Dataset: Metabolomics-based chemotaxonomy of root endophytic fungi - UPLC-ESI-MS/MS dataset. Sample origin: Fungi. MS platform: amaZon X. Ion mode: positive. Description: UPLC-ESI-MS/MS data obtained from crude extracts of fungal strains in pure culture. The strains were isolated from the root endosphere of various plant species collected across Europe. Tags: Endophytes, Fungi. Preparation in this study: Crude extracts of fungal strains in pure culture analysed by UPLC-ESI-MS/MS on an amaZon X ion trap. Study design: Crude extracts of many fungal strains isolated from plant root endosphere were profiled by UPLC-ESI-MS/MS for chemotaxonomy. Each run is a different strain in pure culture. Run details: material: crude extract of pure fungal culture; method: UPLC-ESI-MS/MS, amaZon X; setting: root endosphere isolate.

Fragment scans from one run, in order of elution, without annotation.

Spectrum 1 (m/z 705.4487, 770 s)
317.036,74
406.058,60
450.177,77
459.205,49
529.118,74
615.259,42
668.304,48
685.460,94
686.429,100
687.364,66
688.212,69
688.538,57
689.409,86
703.388,52

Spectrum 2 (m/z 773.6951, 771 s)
433.045,43
489.092,20
507.193,16
515.207,11
681.366,100
682.377,43
683.366,25
699.408,26
700.491,19
753.467,31
754.493,21
755.482,78
756.433,23
757.454,30

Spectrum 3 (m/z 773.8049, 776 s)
335.135,26
415.076,27
426.074,27
681.434,89
682.426,55
683.439,75
699.356,31
701.422,28
706.662,31
713.432,67
747.517,38
755.464,100
756.453,58
757.450,94

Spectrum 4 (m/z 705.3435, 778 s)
213.106,49
406.144,65
407.134,46
409.018,47
450.171,40
451.102,51
549.204,45
573.166,57
575.215,59
657.407,75
685.468,68
687.312,100
688.476,77
703.533,74

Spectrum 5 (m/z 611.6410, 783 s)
216.907,3
277.101,3
301.010,5
315.014,58
316.043,10
317.026,7
333.035,100
334.067,25
335.126,8
566.341,2
574.334,2
577.156,3
592.339,4
594.414,3

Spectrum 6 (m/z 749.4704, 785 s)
339.085,46
435.108,34
451.152,32
470.039,25
617.298,38
618.421,38
630.364,30
712.494,27
713.484,44
729.464,55
730.485,44
731.397,94
732.487,66
747.520,100

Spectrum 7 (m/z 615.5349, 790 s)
301.060,65
302.030,10
317.062,14
318.046,6
319.024,20
320.061,6
333.068,3
335.059,48
336.081,8
337.069,100
338.025,20
595.375,4
596.266,3
599.401,3

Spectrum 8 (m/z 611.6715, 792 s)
255.076,7
283.087,38
301.076,7
311.152,10
312.181,5
315.012,20
317.022,77
318.024,6
331.001,5
332.988,55
333.934,6
335.045,100
553.147,5
595.287,9

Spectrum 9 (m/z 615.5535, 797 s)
301.053,76
302.123,26
316.960,24
317.986,21
319.202,13
320.011,14
333.102,15
334.076,16
335.073,27
336.072,43
337.022,100
338.031,17
597.319,21
599.331,18

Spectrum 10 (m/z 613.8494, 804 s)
301.092,10
315.033,14
315.983,2
317.057,43
318.035,12
319.024,6
333.042,26
333.957,4
335.022,100
335.961,21
336.989,6
595.240,3
596.293,3
597.320,2

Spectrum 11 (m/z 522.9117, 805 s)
243.095,17
257.116,5
261.085,14
268.164,10
270.189,72
271.326,9
298.221,100
299.120,10
341.934,8
502.803,6
503.107,19
503.337,22
503.884,6
504.194,4

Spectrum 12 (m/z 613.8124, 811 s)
244.990,18
301.007,21
311.241,11
317.100,41
318.009,24
319.059,35
333.009,55
334.989,100
335.998,22
337.083,39
338.118,11
348.959,12
577.272,11
596.483,14

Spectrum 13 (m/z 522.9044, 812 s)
242.960,9
261.071,61
263.150,13
270.202,41
279.076,46
298.210,100
299.089,11
309.022,24
340.991,37
502.584,30
503.237,77
503.766,15
504.216,32
505.444,35

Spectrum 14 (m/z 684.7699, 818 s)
282.147,3
457.053,2
616.303,2
626.555,2
630.546,3
648.251,4
648.698,11
649.423,2
649.710,3
650.339,2
650.796,2
666.618,100
667.563,53
668.578,9

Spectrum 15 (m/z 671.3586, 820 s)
283.084,39
312.192,75
332.955,92
334.908,65
373.097,57
473.209,92
506.969,100
547.334,38
585.384,79
625.190,71
629.303,56
651.397,45
655.334,42
669.520,41

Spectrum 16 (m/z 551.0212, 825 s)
252.240,3
276.990,3
285.115,3
296.122,10
297.147,4
298.227,100
299.281,32
320.147,3
328.869,3
338.959,7
383.209,5
424.991,6
479.054,11
523.146,3

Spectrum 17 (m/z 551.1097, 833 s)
283.209,19
296.231,17
298.197,100
299.290,23
320.240,9
390.210,8
426.116,8
451.990,17
461.178,7
505.303,12
531.554,9
534.115,6
534.306,7
535.085,8

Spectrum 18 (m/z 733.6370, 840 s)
394.428,30
420.178,31
457.178,44
471.209,34
554.238,51
554.538,100
555.314,43
561.209,47
602.334,30
651.238,69
674.399,38
677.429,41
692.459,31
716.356,46

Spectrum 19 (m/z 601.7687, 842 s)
278.959,33
281.116,35
304.053,69
315.834,57
317.960,51
320.836,85
321.075,97
322.052,33
331.022,34
379.068,47
557.335,42
582.285,34
583.385,100
583.991,55

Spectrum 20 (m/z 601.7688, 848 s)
206.991,55
208.959,35
220.866,27
287.022,45
341.053,72
414.211,35
415.198,60
419.053,36
441.428,39
520.335,33
521.209,37
541.147,37
554.554,35
584.441,100

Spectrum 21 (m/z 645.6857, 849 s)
289.022,40
317.028,48
333.077,35
333.275,36
334.998,47
354.834,43
389.122,41
391.016,74
458.120,33
599.422,54
600.463,42
626.775,36
627.395,66
628.450,100

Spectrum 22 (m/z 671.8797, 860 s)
317.080,100
318.022,45
332.961,32
335.082,42
377.022,12
389.082,12
390.966,35
392.996,14
501.211,19
517.301,28
595.148,12
616.334,13
627.375,22
653.259,18

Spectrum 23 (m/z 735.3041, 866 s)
386.142,23
501.107,21
502.235,30
518.005,14
519.215,11
519.730,13
520.208,35
534.160,15
648.276,13
653.302,17
653.792,16
654.315,100
655.000,13
733.413,28

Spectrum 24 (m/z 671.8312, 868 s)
295.053,35
317.021,100
335.024,91
376.987,24
390.977,32
401.116,26
471.977,23
517.303,25
554.272,27
567.427,27
600.273,41
607.366,24
652.209,40
653.379,74

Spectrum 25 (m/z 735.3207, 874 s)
232.959,48
307.678,41
338.809,39
353.772,95
477.026,41
485.272,41
547.991,33
572.335,44
593.366,60
616.224,42
671.398,43
702.741,42
717.303,46
733.496,100

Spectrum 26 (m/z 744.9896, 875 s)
551.168,1
607.294,12
608.386,5
609.319,2
662.523,1
663.370,100
664.341,37
665.359,10
739.579,1
743.412,2

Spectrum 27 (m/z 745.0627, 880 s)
334.917,3
574.303,4
578.303,3
587.303,3
607.183,17
608.356,5
663.379,100
664.022,4
664.346,46
665.370,16
666.201,3
675.333,4
676.514,4
743.243,4

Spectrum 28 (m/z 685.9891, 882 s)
460.150,26
502.193,37
515.317,78
606.116,26
640.339,47
647.585,34
666.616,45
667.214,31
679.524,34
680.366,46
681.272,25
682.531,27
683.417,100
684.481,30

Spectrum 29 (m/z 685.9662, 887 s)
267.084,32
318.991,60
320.992,23
430.990,19
557.222,33
559.303,54
603.163,51
616.370,20
626.366,34
640.223,100
666.522,56
667.444,83
669.381,38
671.304,25

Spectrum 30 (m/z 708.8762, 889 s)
551.184,2
552.186,2
607.300,26
608.354,15
609.281,6
639.405,2
662.654,1
663.407,100
664.316,43
665.346,7

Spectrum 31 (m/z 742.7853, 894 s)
480.991,1
543.259,2
571.366,2
607.323,17
608.332,13
609.255,3
615.265,2
663.329,100
663.941,3
664.328,52
665.100,2
665.450,4
707.367,2
740.668,3

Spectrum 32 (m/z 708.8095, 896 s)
336.959,1
529.285,1
551.210,1
552.130,2
607.304,28
608.296,15
609.331,4
639.441,6
640.430,4
663.337,100
664.354,42
665.454,6
677.288,1
691.148,2

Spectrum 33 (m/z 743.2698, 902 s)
334.022,1
348.256,2
463.133,1
505.147,2
607.277,15
608.022,3
608.217,3
609.316,3
653.584,1
663.356,100
664.406,42
665.264,4
665.456,7
675.496,2

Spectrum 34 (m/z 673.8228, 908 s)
317.045,33
317.959,5
335.089,19
391.028,11
463.126,4
501.280,7
533.350,6
544.267,8
563.272,4
571.148,5
654.451,6
655.513,100
656.485,41
657.374,8

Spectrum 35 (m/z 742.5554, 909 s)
461.082,3
463.038,3
464.081,3
551.128,3
552.125,4
607.249,16
608.324,6
611.428,2
662.772,3
663.382,100
664.369,27
664.877,2
665.257,3
698.214,2

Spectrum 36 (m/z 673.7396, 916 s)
245.022,18
317.067,100
335.019,18
380.086,16
418.053,16
503.035,36
544.254,35
550.303,21
587.367,16
600.991,28
601.332,34
637.323,33
654.426,18
655.516,48

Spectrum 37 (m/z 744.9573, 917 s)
447.007,10
463.059,10
464.969,12
494.209,9
503.244,12
608.343,18
643.335,11
660.428,11
663.320,17
664.340,100
700.616,14
726.334,9
727.397,16
743.355,18

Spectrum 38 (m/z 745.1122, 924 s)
329.022,31
433.075,46
465.140,24
489.178,39
573.303,34
599.397,44
607.381,27
608.243,28
645.459,29
663.429,32
664.357,100
664.738,29
665.351,57
743.460,62

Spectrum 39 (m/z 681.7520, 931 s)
229.960,43
269.007,100
271.111,84
272.272,45
338.022,30
501.678,42
539.334,20
544.021,16
592.147,26
617.318,70
618.491,17
623.242,26
638.495,24
644.459,25

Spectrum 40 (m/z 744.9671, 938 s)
333.053,16
404.834,13
463.096,26
464.130,14
607.195,16
608.326,17
661.170,28
663.296,50
664.062,19
664.362,100
665.305,11
711.460,15
725.484,15
743.363,16

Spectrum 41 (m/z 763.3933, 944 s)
560.519,1
561.233,4
562.136,2
663.370,3
664.419,3
680.500,1
681.387,100
682.313,44
683.289,10
684.363,1
759.436,1

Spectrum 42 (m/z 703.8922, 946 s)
262.989,7
390.823,9
419.015,54
463.086,9
530.053,6
569.308,100
570.333,25
588.016,6
621.243,20
622.363,6
655.079,8
685.482,11
686.456,15
687.408,9

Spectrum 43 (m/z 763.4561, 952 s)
317.115,12
479.053,19
547.178,13
548.178,11
560.866,13
561.139,24
599.116,13
616.367,13
681.472,23
681.900,19
682.127,43
682.370,100
682.988,33
683.425,59

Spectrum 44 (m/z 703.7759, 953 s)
262.922,31
310.959,28
373.022,32
410.084,38
476.147,43
494.120,31
531.451,61
569.291,57
620.491,26
621.237,30
623.282,100
636.243,29
659.647,41
685.525,30

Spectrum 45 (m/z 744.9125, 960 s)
280.959,7
351.959,9
395.209,14
419.209,12
487.104,15
535.365,9
553.648,11
608.229,22
637.366,16
663.268,14
664.379,100
665.286,12
679.428,11
743.326,23

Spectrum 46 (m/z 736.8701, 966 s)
259.182,11
276.060,19
277.251,10
280.166,13
377.144,12
538.385,100
539.454,38
540.389,17
556.429,91
557.432,35
558.426,27
559.481,9
574.383,38
718.483,9

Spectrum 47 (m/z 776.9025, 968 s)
346.083,21
463.091,19
496.178,83
497.157,41
506.133,17
524.251,31
525.050,14
527.097,8
596.406,44
614.452,41
615.418,16
632.366,8
758.541,100
759.540,36

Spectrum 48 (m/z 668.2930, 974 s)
271.147,3
283.178,3
373.022,3
387.147,5
438.959,3
531.240,4
557.147,4
586.352,33
587.302,100
588.303,36
588.779,4
623.272,4
632.490,3
650.334,3

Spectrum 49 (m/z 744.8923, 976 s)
319.022,17
393.084,19
442.993,13
448.084,14
460.991,15
494.272,19
559.147,11
608.284,25
612.178,11
661.260,24
663.331,12
664.329,100
665.392,17
711.468,17

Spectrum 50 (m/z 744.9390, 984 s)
335.048,20
433.099,100
434.069,35
463.112,6
466.140,7
541.209,5
589.365,5
663.365,7
664.372,54
665.228,15
665.426,6
728.336,9
728.567,5
743.362,14

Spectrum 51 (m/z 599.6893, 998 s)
260.990,5
311.144,62
312.178,4
317.037,100
318.130,17
339.272,3
499.209,7
519.178,3
533.146,7
539.270,2
543.489,3
580.145,3
582.427,2
584.585,8

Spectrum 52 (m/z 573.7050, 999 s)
311.271,33
317.040,100
317.206,52
318.106,18
376.146,14
393.116,29
395.084,40
444.146,20
471.145,15
490.301,14
493.061,56
540.273,23
557.270,19
557.568,65

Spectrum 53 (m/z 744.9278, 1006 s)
337.064,100
338.053,62
464.019,76
516.397,55
599.406,39
615.366,69
663.363,78
664.120,40
664.369,81
665.362,92
685.272,64
688.189,50
713.305,38
714.335,68

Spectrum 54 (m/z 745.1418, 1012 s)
337.091,31
430.925,31
431.121,20
432.035,14
511.991,24
524.991,14
607.178,14
608.294,19
664.305,100
683.210,21
711.413,27
713.240,14
713.488,59
714.303,19

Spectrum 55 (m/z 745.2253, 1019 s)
301.084,32
317.134,36
395.053,50
430.983,54
461.078,46
462.922,85
476.491,33
489.133,100
491.054,33
571.523,43
664.318,52
692.115,35
699.461,49
726.456,32

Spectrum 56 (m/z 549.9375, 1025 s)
220.084,10
243.007,15
244.898,10
261.073,29
262.121,9
279.127,38
280.041,12
433.203,7
447.178,15
530.096,18
530.881,29
531.343,100
532.267,60
533.241,22
